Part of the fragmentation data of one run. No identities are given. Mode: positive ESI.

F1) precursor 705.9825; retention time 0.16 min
|m/z|相対強度 %|
|---|---|
|705.9802|27|
|685.9960|6|
|645.0015|8|
|644.0092|100|
|603.0225|5|
|602.0264|16|

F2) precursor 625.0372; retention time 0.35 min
|m/z|相対強度 %|
|---|---|
|623.0317|19|
|622.0286|100|
|540.0053|11|
|477.9887|4|

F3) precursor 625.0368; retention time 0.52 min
|m/z|相対強度 %|
|---|---|
|623.0317|18|
|622.0290|100|
|540.0061|12|
|477.9896|4|

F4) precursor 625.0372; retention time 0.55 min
|m/z|相対強度 %|
|---|---|
|623.0316|19|
|622.0286|100|
|540.0050|12|
|477.9887|4|

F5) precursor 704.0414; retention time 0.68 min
|m/z|相対強度 %|
|---|---|
|645.0089|8|
|644.0090|100|
|622.0356|5|
|602.0234|13|

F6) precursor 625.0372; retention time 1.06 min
|m/z|相対強度 %|
|---|---|
|623.0311|18|
|622.0284|100|
|540.0055|11|
|477.9896|4|

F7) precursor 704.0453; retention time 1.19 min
|m/z|相対強度 %|
|---|---|
|645.0153|11|
|644.0114|100|
|602.0226|17|
|455.9844|4|

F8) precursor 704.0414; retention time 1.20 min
|m/z|相対強度 %|
|---|---|
|645.0166|14|
|644.0076|100|
|603.0334|5|
|602.0148|12|
|582.0298|5|

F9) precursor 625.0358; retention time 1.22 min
|m/z|相対強度 %|
|---|---|
|623.0314|18|
|622.0287|100|
|540.0058|11|
|477.9896|4|

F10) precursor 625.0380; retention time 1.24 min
|m/z|相対強度 %|
|---|---|
|623.0318|19|
|622.0283|100|
|540.0061|11|
|477.9888|4|

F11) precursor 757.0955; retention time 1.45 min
|m/z|相対強度 %|
|---|---|
|693.9146|4|
|645.0189|23|
|644.0122|100|
|140.0643|8|
|136.0730|16|

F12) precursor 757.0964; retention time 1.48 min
|m/z|相対強度 %|
|---|---|
|645.0102|17|
|644.0099|100|
|140.0661|6|
|136.0723|25|

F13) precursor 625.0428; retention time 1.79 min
|m/z|相対強度 %|
|---|---|
|623.0322|19|
|622.0292|100|
|540.0056|12|

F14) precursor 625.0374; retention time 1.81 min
|m/z|相対強度 %|
|---|---|
|623.0317|18|
|622.0286|100|
|540.0059|12|
|477.9893|5|

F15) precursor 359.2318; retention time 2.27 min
|m/z|相対強度 %|
|---|---|
|311.1265|6|
|301.1429|13|
|283.1326|18|
|266.1246|5|
|265.1216|24|
|249.1543|10|
|246.1473|100|
|237.1429|25|
|209.1631|4|
|202.1046|11|

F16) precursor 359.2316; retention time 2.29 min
|m/z|相対強度 %|
|---|---|
|311.1252|16|
|301.1441|19|
|284.1351|5|
|283.1310|34|
|265.1219|39|
|249.1558|24|
|247.1511|7|
|246.1476|100|
|237.1413|17|
|209.1644|9|

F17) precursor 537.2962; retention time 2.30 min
|m/z|相対強度 %|
|---|---|
|491.2880|14|
|330.1411|7|
|329.1375|44|
|312.1299|15|
|311.1269|100|
|301.1469|10|
|283.1331|13|
|265.1201|19|
|250.1614|4|
|249.1569|10|

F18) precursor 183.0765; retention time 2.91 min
|m/z|相対強度 %|
|---|---|
|163.0262|53|
|161.0634|18|
|145.0154|100|
|143.0006|14|
|139.0493|20|
|126.0430|18|
|118.9992|23|
|117.0380|20|
|100.9891|96|
|82.9792|15|

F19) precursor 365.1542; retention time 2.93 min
|m/z|相対強度 %|
|---|---|
|365.1551|10|
|363.1629|100|
|321.1266|6|
|306.1606|8|
|305.1553|18|

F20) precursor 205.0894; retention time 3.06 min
|m/z|相対強度 %|
|---|---|
|189.0421|65|
|183.0754|23|
|163.0265|45|
|161.0628|38|
|145.0160|100|
|142.9994|13|
|139.0494|38|
|126.0425|12|
|117.0372|20|
|100.9896|50|

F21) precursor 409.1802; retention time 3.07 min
|m/z|相対強度 %|
|---|---|
|409.1820|100|
|407.1877|9|
|365.1489|4|
|349.1835|2|
|321.1198|4|
|277.0946|3|
|233.0663|6|
|189.0404|3|
|145.0150|3|

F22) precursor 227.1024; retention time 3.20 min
|m/z|相対強度 %|
|---|---|
|207.0525|42|
|205.0894|24|
|189.0414|79|
|183.0758|21|
|163.0262|47|
|161.0634|41|
|145.0158|100|
|139.0504|32|
|118.9998|13|
|100.9897|49|

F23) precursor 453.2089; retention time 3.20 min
|m/z|相対強度 %|
|---|---|
|453.2087|100|
|451.2146|9|
|393.2066|4|
|277.0960|2|
|233.0696|2|
|207.0512|2|

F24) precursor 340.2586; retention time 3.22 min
|m/z|相対強度 %|
|---|---|
|340.2584|81|
|323.2506|12|
|322.2476|64|
|226.1899|21|
|214.1976|13|
|213.1949|100|
|209.1633|12|
|196.1682|48|
|114.0900|19|
|100.1109|60|

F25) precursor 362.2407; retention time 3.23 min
|m/z|相対強度 %|
|---|---|
|362.2404|100|

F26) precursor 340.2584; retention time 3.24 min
|m/z|相対強度 %|
|---|---|
|340.2582|70|
|323.2505|11|
|322.2475|57|
|226.1897|22|
|214.1974|13|
|213.1945|100|
|209.1633|12|
|196.1681|49|
|114.0899|22|
|100.1108|77|

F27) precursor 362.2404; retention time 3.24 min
|m/z|相対強度 %|
|---|---|
|362.2403|100|

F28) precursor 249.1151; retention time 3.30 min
|m/z|相対強度 %|
|---|---|
|249.1158|39|
|233.0679|99|
|227.1017|47|
|207.0521|51|
|205.0884|28|
|189.0420|100|
|183.0755|30|
|163.0265|49|
|161.0626|52|
|145.0159|96|

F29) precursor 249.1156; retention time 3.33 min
|m/z|相対強度 %|
|---|---|
|233.0681|71|
|227.1034|24|
|207.0532|33|
|205.0887|43|
|189.0412|100|
|183.0760|36|
|163.0260|38|
|161.0638|44|
|145.0157|89|
|100.9909|33|

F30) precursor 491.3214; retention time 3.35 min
|m/z|相対強度 %|
|---|---|
|491.3180|100|
|489.3003|8|
|437.2374|4|
|265.0719|4|
|103.0379|6|

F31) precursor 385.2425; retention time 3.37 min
|m/z|相対強度 %|
|---|---|
|177.1097|5|
|147.0998|8|
|133.0841|38|
|104.0758|7|
|103.0742|100|
|98.9860|6|
|90.0606|7|
|89.0584|71|

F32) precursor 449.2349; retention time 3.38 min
|m/z|相対強度 %|
|---|---|
|449.2329|100|
|133.0825|7|

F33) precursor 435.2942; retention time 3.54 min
|m/z|相対強度 %|
|---|---|
|435.2943|100|
|435.2139|4|

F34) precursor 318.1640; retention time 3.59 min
|m/z|相対強度 %|
|---|---|
|315.6586|100|
|315.1535|29|
|277.0945|28|
|234.0690|28|
|233.0690|98|
|207.0491|39|
|193.0379|22|
|189.0396|48|
|163.0283|44|
|145.0155|27|

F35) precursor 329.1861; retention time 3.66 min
|m/z|相対強度 %|
|---|---|
|287.1471|10|
|221.1387|13|
|199.0944|7|
|177.1110|29|
|144.0738|13|
|133.0839|68|
|131.0662|6|
|90.0607|6|
|89.0588|100|
|87.0439|15|

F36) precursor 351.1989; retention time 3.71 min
|m/z|相対強度 %|
|---|---|
|221.1374|4|
|199.0934|4|
|177.1108|39|
|144.0749|8|
|134.0874|5|
|133.0843|69|
|90.0622|6|
|89.0585|100|
|87.0430|4|

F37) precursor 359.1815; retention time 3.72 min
|m/z|相対強度 %|
|---|---|
|359.1808|100|
|337.1677|25|
|277.0937|25|
|233.0690|38|
|218.0967|19|
|207.0531|13|
|196.0844|13|
|189.0418|24|
|145.0152|14|
|89.0587|19|

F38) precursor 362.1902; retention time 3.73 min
|m/z|相対強度 %|
|---|---|
|362.1897|100|
|360.1871|10|
|359.6814|16|
|359.1836|9|
|233.0683|15|
|207.0550|11|
|174.0712|11|
|145.0146|11|
|133.0847|19|
|89.0587|31|

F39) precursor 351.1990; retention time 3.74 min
|m/z|相対強度 %|
|---|---|
|229.9206|6|
|221.1349|6|
|179.0326|7|
|177.1102|25|
|144.0749|10|
|135.0986|7|
|133.0840|56|
|131.0713|9|
|89.0581|100|
|87.0433|13|

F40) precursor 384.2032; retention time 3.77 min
|m/z|相対強度 %|
|---|---|
|384.2030|100|
|382.1964|4|
|381.6972|11|
|381.1930|4|
|277.0926|3|
|233.0684|4|
|189.0412|3|
|177.1104|4|
|133.0839|6|
|89.0587|8|

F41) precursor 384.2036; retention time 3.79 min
|m/z|相対強度 %|
|---|---|
|384.2023|100|
|382.1963|4|
|381.6978|12|
|381.1907|4|
|251.0790|4|
|233.0672|4|
|189.0422|5|
|177.1095|5|
|133.0848|7|
|89.0580|6|

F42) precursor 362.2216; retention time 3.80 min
|m/z|相対強度 %|
|---|---|
|292.9053|5|
|188.9197|5|
|177.1099|9|
|133.0834|35|
|124.0791|12|
|102.0651|19|
|89.0584|100|
|87.0435|15|
|80.0538|15|
|73.0272|23|

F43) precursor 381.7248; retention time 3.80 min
|m/z|相対強度 %|
|---|---|
|359.6812|39|
|359.1835|40|
|321.1201|42|
|277.0942|80|
|240.1099|46|
|233.0673|100|
|218.0960|69|
|196.0818|47|
|145.0148|47|
|133.0832|78|

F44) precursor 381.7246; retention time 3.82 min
|m/z|相対強度 %|
|---|---|
|177.1087|12|
|133.0844|70|
|124.0792|12|
|111.0715|6|
|102.0663|22|
|90.0639|7|
|89.0587|100|
|87.0433|12|
|80.0540|13|
|73.0268|23|

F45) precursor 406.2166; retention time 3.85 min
|m/z|相対強度 %|
|---|---|
|406.2159|100|
|404.2082|4|
|403.7117|8|
|403.2064|4|
|277.0942|3|
|233.0679|3|
|177.1095|4|
|145.0143|2|
|133.0855|4|
|89.0583|6|

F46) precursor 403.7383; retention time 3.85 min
|m/z|相対強度 %|
|---|---|
|381.1940|48|
|277.0971|65|
|240.1087|34|
|233.0665|100|
|218.0991|32|
|189.0428|39|
|177.1112|39|
|144.0744|34|
|133.0842|95|
|89.0583|80|

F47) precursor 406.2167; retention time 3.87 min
|m/z|相対強度 %|
|---|---|
|406.2163|100|
|404.2147|4|
|403.7100|11|
|403.2127|4|
|189.0411|8|
|177.1116|4|
|133.0836|11|
|89.0572|8|

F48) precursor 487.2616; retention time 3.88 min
|m/z|相対強度 %|
|---|---|
|487.2598|100|
|485.7561|3|
|485.2595|5|
|484.7540|12|
|484.2542|19|
|462.2437|3|
|428.2255|4|
|349.1812|3|
|265.0838|4|
|89.0610|3|

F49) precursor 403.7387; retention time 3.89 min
|m/z|相対強度 %|
|---|---|
|177.1106|19|
|155.0987|7|
|133.0845|63|
|124.0794|11|
|102.0667|43|
|89.0589|100|
|87.0433|10|
|80.0531|21|
|73.0277|33|

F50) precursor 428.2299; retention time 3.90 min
|m/z|相対強度 %|
|---|---|
|428.2295|100|
|426.2248|3|
|425.7228|8|
|425.2205|8|
|277.0918|2|
|233.0678|3|
|189.0418|3|
|177.1118|3|
|133.0844|7|
|89.0592|5|

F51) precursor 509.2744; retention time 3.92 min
|m/z|相対強度 %|
|---|---|
|509.2739|100|
|507.2688|4|
|506.7685|13|
|506.2676|15|
|481.2600|3|
|437.2365|4|
|393.2117|2|
|349.1832|2|
|133.0853|2|
|89.0578|4|

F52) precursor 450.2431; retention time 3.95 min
|m/z|相対強度 %|
|---|---|
|450.2429|100|
|448.2400|2|
|447.7356|8|
|447.2346|9|
|425.2250|2|
|233.0675|4|
|177.1112|2|
|144.0744|2|
|133.0849|5|
|89.0590|5|

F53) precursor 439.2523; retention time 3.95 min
|m/z|相対強度 %|
|---|---|
|261.1272|7|
|221.1371|15|
|177.1102|40|
|175.0933|8|
|144.0741|11|
|133.0845|100|
|131.0676|7|
|124.0801|6|
|90.0628|9|
|89.0584|91|

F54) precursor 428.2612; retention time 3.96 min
|m/z|相対強度 %|
|---|---|
|177.1146|9|
|155.0940|6|
|145.0850|6|
|133.0846|70|
|124.0780|19|
|102.0677|21|
|89.0592|100|
|87.0451|10|
|80.0538|20|
|73.0273|25|

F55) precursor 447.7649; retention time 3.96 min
|m/z|相対強度 %|
|---|---|
|425.2152|38|
|277.0967|33|
|240.1100|33|
|233.0680|41|
|221.1328|22|
|218.0992|36|
|177.1107|71|
|144.0745|52|
|133.0840|90|
|89.0604|100|

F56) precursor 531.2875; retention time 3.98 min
|m/z|相対強度 %|
|---|---|
|531.2873|100|
|529.2830|3|
|528.7813|7|
|528.2796|13|
|481.2596|3|
|437.2315|2|
|393.2107|2|
|305.1528|2|
|277.0955|2|
|89.0583|3|

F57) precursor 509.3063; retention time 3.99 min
|m/z|相対強度 %|
|---|---|
|488.7308|7|
|473.7598|5|
|473.2632|12|
|472.7567|56|
|472.2543|100|
|466.7116|6|
|177.1099|5|
|145.0835|7|
|133.0850|21|
|89.0579|27|

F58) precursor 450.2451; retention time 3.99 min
|m/z|相対強度 %|
|---|---|
|177.1103|26|
|134.0886|12|
|133.0844|100|
|124.0802|25|
|102.0664|39|
|90.0625|12|
|89.0587|88|
|87.0431|18|
|80.0536|20|
|73.0272|33|

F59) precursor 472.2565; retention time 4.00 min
|m/z|相対強度 %|
|---|---|
|472.2564|100|
|470.2570|2|
|469.7495|7|
|469.2468|9|
|447.2275|1|
|233.0706|2|
|177.1111|2|
|144.0755|1|
|133.0837|4|
|89.0585|5|

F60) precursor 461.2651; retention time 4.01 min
|m/z|相対強度 %|
|---|---|
|375.2006|7|
|221.1331|11|
|199.0889|7|
|178.1159|11|
|177.1110|35|
|175.0946|7|
|144.0767|17|
|133.0847|100|
|89.0576|67|
|87.0419|8|

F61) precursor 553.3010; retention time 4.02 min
|m/z|相対強度 %|
|---|---|
|553.3005|100|
|551.2939|3|
|550.7946|8|
|550.2905|10|
|525.2911|1|
|481.2668|2|
|449.2384|1|
|437.2335|2|
|133.0849|2|
|89.0577|2|

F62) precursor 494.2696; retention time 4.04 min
|m/z|相対強度 %|
|---|---|
|494.2691|100|
|492.2616|2|
|491.7631|4|
|491.2595|5|
|221.1363|1|
|177.1117|2|
|166.0879|1|
|144.0761|1|
|133.0845|3|
|89.0588|2|

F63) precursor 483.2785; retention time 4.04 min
|m/z|相対強度 %|
|---|---|
|481.2616|13|
|221.1353|9|
|177.1101|52|
|166.0887|10|
|144.0752|29|
|134.0886|8|
|133.0846|100|
|131.0691|6|
|102.0648|9|
|89.0585|66|

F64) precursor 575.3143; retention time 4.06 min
|m/z|相対強度 %|
|---|---|
|575.3127|100|
|573.3044|3|
|572.8066|7|
|572.3064|9|
|525.2886|1|
|481.2592|1|
|437.2330|2|
|393.2095|2|
|133.0849|2|
|89.0588|2|

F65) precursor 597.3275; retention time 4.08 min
|m/z|相対強度 %|
|---|---|
|597.3270|100|
|595.3223|3|
|594.8203|7|
|594.3194|10|
|569.3143|1|
|525.2876|1|
|481.2606|2|
|437.2332|2|
|133.0845|2|
|89.0583|2|

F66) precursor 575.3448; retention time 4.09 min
|m/z|相対強度 %|
|---|---|
|177.1101|23|
|145.0841|12|
|134.0878|9|
|133.0842|100|
|131.0711|5|
|124.0786|4|
|102.0633|5|
|101.0578|9|
|89.0586|62|
|87.0431|6|

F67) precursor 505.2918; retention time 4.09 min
|m/z|相対強度 %|
|---|---|
|299.0551|13|
|281.0457|9|
|243.1172|6|
|177.1103|39|
|166.0886|13|
|144.0751|40|
|134.0885|7|
|133.0843|100|
|90.0623|8|
|89.0591|69|

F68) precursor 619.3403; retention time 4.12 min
|m/z|相対強度 %|
|---|---|
|619.3402|100|
|616.8359|6|
|616.3315|9|
|558.0167|8|
|540.0047|22|
|477.9888|9|
|475.9922|5|
|455.9875|4|
|413.9773|3|
|393.9692|5|

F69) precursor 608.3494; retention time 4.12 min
|m/z|相対強度 %|
|---|---|
|581.3153|29|
|569.3165|37|
|537.2878|28|
|525.2895|49|
|481.2607|60|
|437.2338|34|
|393.2072|34|
|177.1105|39|
|133.0842|100|
|89.0583|81|

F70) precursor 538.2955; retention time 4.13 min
|m/z|相対強度 %|
|---|---|
|538.2953|100|
|536.2861|1|
|535.7897|3|
|535.2877|4|
|177.1115|2|
|166.0897|1|
|133.0841|3|
|89.0595|2|

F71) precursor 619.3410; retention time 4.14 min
|m/z|相対強度 %|
|---|---|
|619.3400|100|
|558.0174|24|
|540.0059|83|
|477.9887|30|
|475.9933|18|
|455.9867|15|
|415.9718|8|
|413.9754|11|
|393.9694|17|
|331.9532|9|

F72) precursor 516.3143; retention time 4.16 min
|m/z|相対強度 %|
|---|---|
|482.4043|21|
|481.3998|100|
|342.2599|4|
|140.1413|14|

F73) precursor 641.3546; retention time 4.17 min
|m/z|相対強度 %|
|---|---|
|641.3536|100|
|639.3465|2|
|638.8456|5|
|638.3430|7|
|625.3458|1|
|569.3130|1|
|481.2641|1|
|437.2350|1|
|133.0851|4|
|89.0582|2|

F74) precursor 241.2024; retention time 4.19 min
|m/z|相対強度 %|
|---|---|
|140.1418|23|
|139.1105|8|
|124.1186|9|
|123.1154|96|
|121.0997|16|
|95.0842|30|
|84.0798|26|
|81.0690|100|
|79.0531|21|
|58.0663|9|

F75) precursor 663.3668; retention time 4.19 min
|m/z|相対強度 %|
|---|---|
|663.3668|100|
|661.3667|2|
|660.8597|4|
|660.3599|7|
|613.3395|1|
|569.3105|1|
|525.2903|1|
|481.2575|1|
|133.0841|2|
|89.0582|2|

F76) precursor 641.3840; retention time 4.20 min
|m/z|相対強度 %|
|---|---|
|221.1378|7|
|177.1110|31|
|175.0956|6|
|145.0850|9|
|134.0876|7|
|133.0844|100|
|131.0676|8|
|101.0582|8|
|89.0584|64|
|87.0427|13|

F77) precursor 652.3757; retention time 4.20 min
|m/z|相対強度 %|
|---|---|
|625.3394|25|
|613.3408|38|
|569.3159|51|
|525.2898|46|
|481.2596|37|
|437.2364|34|
|393.2045|27|
|177.1104|55|
|133.0844|100|
|89.0584|57|

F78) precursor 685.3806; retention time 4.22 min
|m/z|相対強度 %|
|---|---|
|685.3802|100|
|683.3723|2|
|682.8725|6|
|682.3721|8|
|613.3425|2|
|569.3137|2|
|525.2850|1|
|481.2599|2|
|133.0845|3|
|89.0583|3|

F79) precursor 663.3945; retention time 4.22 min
|m/z|相対強度 %|
|---|---|
|660.3585|7|
|221.1363|5|
|177.1109|34|
|145.0842|7|
|134.0889|5|
|133.0845|100|
|131.0690|6|
|101.0578|5|
|89.0584|61|
|87.0427|11|

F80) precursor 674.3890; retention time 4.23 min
|m/z|相対強度 %|
|---|---|
|657.3663|25|
|613.3405|30|
|569.3173|40|
|525.2859|45|
|481.2573|29|
|437.2336|23|
|305.1549|19|
|177.1099|47|
|133.0844|100|
|89.0586|95|

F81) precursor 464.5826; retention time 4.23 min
|m/z|相対強度 %|
|---|---|
|462.9103|100|
|449.2269|13|
|437.2335|19|
|393.2017|12|
|277.0969|26|
|263.0819|13|
|251.0821|16|
|233.0657|50|
|189.0398|16|
|133.0834|28|

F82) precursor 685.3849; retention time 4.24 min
|m/z|相対強度 %|
|---|---|
|685.3801|100|
|682.8705|3|
|682.3738|7|
|177.1101|17|
|145.0852|5|
|134.0882|4|
|133.0842|46|
|131.0692|4|
|89.0590|24|
|87.0419|3|

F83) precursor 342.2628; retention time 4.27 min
|m/z|相対強度 %|
|---|---|
|342.2624|100|
|185.1158|6|
|140.1415|18|
|139.1102|6|
|124.1186|5|
|123.1154|50|
|121.1005|3|
|95.0841|5|
|84.0798|7|
|81.0690|16|

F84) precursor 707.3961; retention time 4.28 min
|m/z|相対強度 %|
|---|---|
|707.3938|100|
|704.3792|4|
|644.0128|3|
|177.1108|17|
|145.0838|6|
|134.0878|4|
|133.0845|54|
|131.0689|5|
|89.0587|35|
|87.0422|4|

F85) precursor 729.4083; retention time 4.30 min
|m/z|相対強度 %|
|---|---|
|729.4057|100|
|726.9000|5|
|726.4026|5|
|177.1117|21|
|175.0949|3|
|145.0845|5|
|133.0842|44|
|131.0677|4|
|89.0588|25|
|87.0427|5|

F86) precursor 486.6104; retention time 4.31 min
|m/z|相対強度 %|
|---|---|
|177.1101|26|
|145.0848|18|
|133.0838|100|
|124.0778|8|
|102.0665|18|
|101.0590|16|
|90.0621|10|
|89.0588|98|
|87.0427|16|
|80.0544|13|

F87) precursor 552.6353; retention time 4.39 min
|m/z|相対強度 %|
|---|---|
|552.6356|100|
|550.9645|23|
|550.6281|33|
|537.2881|3|
|525.2880|6|
|481.2577|3|
|233.0665|4|
|144.0737|5|
|133.0843|5|
|89.0588|6|

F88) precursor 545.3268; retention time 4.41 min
|m/z|相対強度 %|
|---|---|
|177.1111|32|
|145.0869|9|
|134.0911|10|
|133.0846|100|
|131.0685|9|
|124.0793|19|
|102.0654|20|
|89.0590|94|
|87.0430|20|
|80.0547|14|

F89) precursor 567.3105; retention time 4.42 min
|m/z|相対強度 %|
|---|---|
|567.3108|100|
|565.6384|27|
|565.3027|33|
|525.2850|6|
|240.1079|3|
|221.1384|3|
|210.1456|4|
|177.1109|5|
|133.0844|10|
|89.0578|9|

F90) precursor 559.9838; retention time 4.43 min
|m/z|相対強度 %|
|---|---|
|525.2883|13|
|481.2606|16|
|177.1108|33|
|134.0891|9|
|133.0841|100|
|131.0704|8|
|124.0809|17|
|102.0653|12|
|89.0587|80|
|73.0257|10|

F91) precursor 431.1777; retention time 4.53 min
|m/z|相対強度 %|
|---|---|
|431.1775|100|
|429.1576|1|
|425.1608|1|
|288.0659|1|
|287.0620|13|
|185.1131|4|
|142.9459|1|
|124.9360|14|

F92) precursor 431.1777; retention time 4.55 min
|m/z|相対強度 %|
|---|---|
|431.1771|100|
|429.1524|1|
|288.0655|1|
|287.0621|14|
|185.1137|4|
|124.9360|16|

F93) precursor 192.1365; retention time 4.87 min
|m/z|相対強度 %|
|---|---|
|192.1360|9|
|135.0408|20|
|120.0504|7|
|119.0479|100|
|107.0488|10|
|91.0532|49|
|65.0399|5|

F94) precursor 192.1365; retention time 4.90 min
|m/z|相対強度 %|
|---|---|
|192.1353|4|
|135.0413|37|
|120.0507|6|
|119.0476|100|
|107.0472|33|
|92.0549|4|
|91.0531|60|

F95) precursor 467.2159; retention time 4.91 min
|m/z|相対強度 %|
|---|---|
|449.2061|13|
|302.1738|11|
|284.1625|24|
|178.0487|8|
|166.0481|32|
|154.1573|8|
|150.0249|10|
|149.0218|100|
|148.0375|13|
|137.1310|32|

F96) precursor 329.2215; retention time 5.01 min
|m/z|相対強度 %|
|---|---|
|329.2202|10|
|258.1841|13|
|154.1574|9|
|137.1311|23|
|134.0585|5|
|122.0591|13|
|106.0354|8|
|105.0320|100|
|95.0844|10|
|81.0687|4|

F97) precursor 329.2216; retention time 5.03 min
|m/z|相対強度 %|
|---|---|
|329.2219|12|
|208.1684|20|
|207.1840|9|
|154.1566|29|
|138.1357|10|
|137.1312|94|
|122.0585|24|
|105.0324|100|
|95.0847|33|
|81.0690|12|

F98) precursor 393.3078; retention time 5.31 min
|m/z|相対強度 %|
|---|---|
|393.3091|41|
|376.2997|16|
|375.2997|63|
|357.2889|6|
|267.2485|21|
|266.2462|100|
|238.2496|5|
|231.2076|8|
|109.0968|5|
|81.0677|5|

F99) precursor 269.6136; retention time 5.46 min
|m/z|相対強度 %|
|---|---|
|255.2525|6|
|254.2460|100|
|240.0961|9|
|222.0818|5|
|212.2374|5|
|178.0158|6|
|160.0081|4|
|100.0751|18|

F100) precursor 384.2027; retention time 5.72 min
|m/z|相対強度 %|
|---|---|
|284.1652|10|
|168.8571|5|
|166.0477|23|
|149.0220|100|
|148.0365|12|
|137.1307|14|
|121.0259|6|
|81.0701|8|

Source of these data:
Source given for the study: Marine Sediment
Mass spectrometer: impact
Study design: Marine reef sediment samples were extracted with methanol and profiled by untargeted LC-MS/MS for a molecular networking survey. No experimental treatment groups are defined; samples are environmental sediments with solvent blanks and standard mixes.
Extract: 50% methanol
Method: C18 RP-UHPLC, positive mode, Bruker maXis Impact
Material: marine reef sediment
Project: SEED Sediment Samples Dec 2018
Repository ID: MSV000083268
